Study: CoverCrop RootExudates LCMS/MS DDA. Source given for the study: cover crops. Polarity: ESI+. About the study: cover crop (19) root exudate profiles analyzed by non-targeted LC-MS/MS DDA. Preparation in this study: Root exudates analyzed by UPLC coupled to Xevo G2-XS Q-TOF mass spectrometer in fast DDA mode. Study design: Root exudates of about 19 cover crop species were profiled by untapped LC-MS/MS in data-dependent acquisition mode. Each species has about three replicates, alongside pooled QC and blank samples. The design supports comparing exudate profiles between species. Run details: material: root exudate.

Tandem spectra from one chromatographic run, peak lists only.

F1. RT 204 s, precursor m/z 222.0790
77.0415,12.0  79.0568,11.5  106.0607,16.8  107.0734,21.5  120.0802,26.1  120.0865,14.4  121.0290,79.6  121.0873,16.7  132.0798,15.4  133.0881,13.5  134.9927,13.5  149.0229,100.0  176.1372,25.3  176.1462,25.0  177.0535,14.2  204.1368,13.5  204.1447,21.5  220.1386,13.5

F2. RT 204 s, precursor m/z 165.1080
80.0498,6.9  81.0692,7.6  83.0571,19.8  83.0643,100.0  91.0242,9.3  91.0542,6.9  91.0600,7.2  107.0748,8.6  115.0557,14.5  119.0472,6.9  120.0824,29.9  121.0844,6.9  122.0876,9.3  122.0962,8.3  129.0718,9.3  132.0443,8.6  135.0535,9.6  148.0726,14.5

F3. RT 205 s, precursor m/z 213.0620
91.0540,18.7  91.0586,8.2  107.0515,11.5  115.0585,12.1  128.0610,14.6  129.0683,9.1  141.0728,21.6  142.0788,27.9  144.0582,19.4  152.0631,100.0  153.0637,9.2  157.0659,34.7  165.0703,69.8  166.0766,17.4  167.0862,26.0  169.0657,22.0  170.0715,46.0  197.0592,9.7

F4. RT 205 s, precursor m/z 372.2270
86.0982,10.6  96.0839,12.3  113.1133,14.0  114.0882,88.1  114.0951,100.0  133.0854,11.5  139.0622,10.4  151.0798,10.1  177.0600,11.2  187.0849,9.8  208.1370,17.9  227.1762,66.1  228.1665,38.1  250.0591,10.1  280.1949,10.9  285.1246,10.1  336.1747,10.6  354.1600,21.3

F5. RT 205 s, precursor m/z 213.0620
91.0523,25.0  91.0579,14.0  107.0501,12.6  128.0676,11.6  129.0710,25.4  141.0694,16.1  142.0746,17.7  142.0833,23.6  144.0560,18.5  152.0625,100.0  153.0674,13.2  157.0664,39.1  165.0698,67.8  166.0778,34.7  167.0897,23.7  169.0638,16.0  170.0731,70.9  198.0678,13.3

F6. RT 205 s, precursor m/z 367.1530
96.0471,83.3  168.0004,58.3  178.0558,55.0  189.1433,58.3  194.0967,95.0  223.1444,60.0  231.1919,56.7  235.0984,68.3  236.0973,60.0  241.1431,55.0  247.1755,61.7  264.1241,53.4  265.0784,55.0  280.0769,80.0  294.1827,61.7  323.1631,100.0  331.1848,71.7  333.1999,58.3

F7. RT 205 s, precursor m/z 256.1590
84.0835,24.1  91.0561,34.3  95.0860,100.0  95.0922,26.7  112.1104,74.9  112.1171,73.3  122.0658,15.8  129.0778,13.1  138.0234,15.8  138.0991,15.4  174.0448,39.1  174.0559,76.8  174.0660,49.5  192.1884,25.8  196.0970,14.4  196.1150,13.4  220.1877,13.4  241.0516,15.4

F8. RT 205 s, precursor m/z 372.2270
95.0284,7.3  97.0653,8.6  114.0912,100.0  115.0971,18.4  130.0498,11.8  139.0729,8.9  169.0890,8.9  185.0607,7.3  209.0864,8.4  215.0892,7.8  227.1746,20.9  228.1851,15.8  239.0792,22.0  250.9688,7.3  308.7554,8.6  320.1624,7.5  331.0659,8.9  354.2103,8.4

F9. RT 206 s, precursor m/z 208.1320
84.9610,100.0  91.0529,3.6  106.0650,4.9  127.0564,4.3  135.0440,3.6  151.0633,43.2  152.0651,4.3  208.1348,13.1

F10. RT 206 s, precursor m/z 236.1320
80.0592,3.2  106.0675,11.3  120.0810,6.8  121.0897,100.0  122.0896,9.5  122.0976,8.8  134.0557,3.6  134.0617,4.0  134.0914,5.3  134.1006,11.8  135.0969,6.7  135.1095,4.5  155.1309,3.9  162.1266,3.4  218.1587,6.2

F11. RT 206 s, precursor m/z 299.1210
69.0466,24.1  93.0646,14.8  100.1097,25.7  112.1121,22.8  114.0891,22.1  119.0843,20.3  125.9773,14.8  172.0806,17.0  184.1189,19.9  185.0837,15.9  217.0736,100.0  217.0871,20.9  240.1169,13.7  253.0786,13.4  264.1945,17.4  281.1326,15.6  281.1472,18.2  282.2061,14.8

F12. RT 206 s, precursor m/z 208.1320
84.9597,100.0  151.0648,47.8  152.0678,12.9  208.1352,27.6

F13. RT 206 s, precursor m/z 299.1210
69.0441,24.1  95.0518,21.9  110.1013,14.5  114.0909,12.1  114.0973,30.4  119.0877,13.0  133.1079,24.4  142.1263,11.9  151.1327,11.7  156.1374,13.3  163.0690,13.6  170.0039,13.9  199.0663,50.5  201.0825,14.8  217.0735,100.0  253.1452,16.1  265.2285,19.1  281.1448,12.0

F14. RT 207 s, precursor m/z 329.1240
95.0894,6.1  112.1131,6.7  114.0993,3.5  149.1052,16.4  149.1133,9.4  151.1271,11.6  231.1876,100.0  232.1872,10.6  249.1991,26.7  250.2055,3.3

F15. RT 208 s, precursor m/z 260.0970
91.0539,10.7  107.0493,27.9  119.0499,100.0  120.0531,3.1  136.0750,5.7  178.0873,14.7

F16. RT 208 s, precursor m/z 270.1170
109.0687,16.7  119.0515,29.4  127.0924,17.0  144.0235,17.9  154.0774,20.0  159.9294,19.4  169.0967,17.7  169.1072,18.3  178.0807,19.7  179.0887,29.9  179.0991,20.4  181.0654,15.7  182.0748,50.2  188.0365,18.8  197.0989,100.0  217.1021,18.5  226.0971,15.1  253.0965,15.5

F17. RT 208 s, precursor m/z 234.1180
108.0511,5.1  112.0441,4.2  120.0800,9.4  121.0848,5.5  133.0688,6.9  134.0607,8.5  135.0428,5.1  135.0558,6.3  146.0977,100.0  147.1009,7.7  152.0670,6.5  152.0757,4.1  152.1102,4.1  152.1182,4.3  165.0488,5.6  176.0640,4.1  188.1421,5.6  211.0861,4.3

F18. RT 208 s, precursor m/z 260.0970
91.0561,14.4  107.0492,27.2  107.0570,6.5  119.0495,100.0  120.0506,6.1  136.0774,9.5  178.0822,4.0  178.0908,4.7  225.1669,3.0

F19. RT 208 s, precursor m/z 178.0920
55.0602,17.3  91.0529,11.3  91.0608,9.5  96.0462,100.0  96.9328,7.4  96.9634,8.9  96.9700,13.2  97.0339,11.0  97.0465,11.6  103.0539,7.4  105.0341,11.3  115.0602,15.8  117.0312,8.3  119.0925,17.6  123.0937,7.7  132.0475,15.8  133.0295,7.4  150.0974,13.4

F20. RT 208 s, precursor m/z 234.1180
93.0621,7.8  106.0617,12.4  107.0545,7.4  120.0799,8.5  132.0847,15.7  134.0618,30.3  136.1254,7.7  146.0969,100.0  147.1079,7.6  148.1039,6.8  152.0058,7.8  152.0716,11.7  152.1103,18.2  153.0708,12.7  161.1231,10.2  176.1495,8.1  188.1423,7.2  216.1243,10.3

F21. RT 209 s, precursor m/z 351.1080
109.0360,3.7  113.0526,3.5  151.1269,22.0  173.1066,4.6  205.1122,3.7  219.1569,4.6  223.1152,7.0  231.1865,100.0  231.2068,4.0  232.1854,12.9  249.1146,3.0  249.1246,4.3  266.1528,4.6  279.1370,3.6  293.1600,3.0  311.1154,3.4

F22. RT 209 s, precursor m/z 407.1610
173.0807,45.3  193.0725,18.9  220.9563,18.9  231.0939,21.3  245.0519,17.3  262.1549,24.0  267.1382,16.5  275.0681,22.4  281.1461,32.3  282.1400,16.1  285.1576,15.7  290.1577,15.4  320.1532,17.3  327.1522,26.8  345.1355,17.3  349.1889,14.2  363.0575,20.9  363.1636,100.0

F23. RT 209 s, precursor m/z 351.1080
134.0700,7.6  149.1072,24.5  149.1227,17.8  151.1247,8.1  173.1012,9.2  188.1507,17.5  231.1863,100.0  232.1922,29.0  235.1417,13.4  251.1503,10.0  261.0943,5.7  269.0261,6.3  290.1298,5.5  292.1573,12.1  305.1399,9.8  305.1536,7.0  333.1392,13.0  333.1741,8.9

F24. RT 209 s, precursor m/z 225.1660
83.0872,11.7  98.0957,13.8  98.1037,13.4  116.1058,47.2  124.8999,17.6  125.1076,100.0  125.1172,16.9  127.1215,31.6  143.1204,51.8  149.0283,8.7  152.0684,13.4  178.0807,10.8  179.0874,10.0  182.0771,23.5  182.1046,9.1  197.0649,21.0  207.1851,41.4  210.0767,9.2

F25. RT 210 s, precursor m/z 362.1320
117.0739,6.8  120.0971,14.1  129.0619,6.3  132.0665,100.0  133.0662,6.0  137.0561,6.0  179.1062,8.3  198.0278,5.3  213.0927,77.4  213.1038,34.3  237.0745,5.7  261.0882,6.1  265.1447,5.9  265.1616,13.5  281.1169,5.5  295.0789,5.2  300.1458,8.0  344.1147,5.5

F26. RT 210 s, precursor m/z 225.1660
79.0533,23.9  81.0694,16.5  98.0986,41.7  116.1066,80.9  116.1134,15.5  125.1080,100.0  127.1215,48.0  127.1305,19.8  143.0915,12.2  143.1144,20.7  143.1232,18.5  153.0715,36.5  154.0781,30.5  165.1486,14.0  178.0815,15.4  181.0702,15.8  207.1820,33.8  207.1889,14.4

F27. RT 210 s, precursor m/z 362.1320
72.0471,12.0  114.0568,10.1  120.0778,12.0  132.0645,100.0  132.0699,37.1  137.0273,19.0  140.1154,12.7  185.0980,12.5  213.0848,30.8  213.0944,61.8  213.1066,9.9  219.1252,21.2  263.1382,26.9  265.1475,12.7  281.0692,10.1  305.1625,13.0  344.1463,10.3  344.2128,10.6

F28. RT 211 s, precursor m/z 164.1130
77.0386,3.0  79.0545,4.8  106.0628,5.0  106.0707,7.2  115.0590,8.7  120.0828,3.1  121.0883,100.0  122.0960,10.3  134.0957,6.2  135.0949,6.4

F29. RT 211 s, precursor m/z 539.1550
117.0872,54.8  140.0725,38.7  188.0963,41.9  190.0488,41.9  203.1105,71.0  235.1114,40.3  278.1525,100.0  289.1507,43.5  294.1518,59.7  307.1364,41.9  346.2705,43.5  444.1424,50.0  452.4886,50.0  475.1865,45.2  477.2194,48.4  522.1285,40.3  522.2953,59.7  522.3260,48.4

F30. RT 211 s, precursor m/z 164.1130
92.0524,3.8  106.0674,9.1  107.0732,5.8  121.0898,100.0  122.0756,3.5  122.0941,11.8  122.1011,9.5  131.0628,6.3  131.0827,3.5  134.0990,12.3  135.1018,3.2  139.0518,4.1
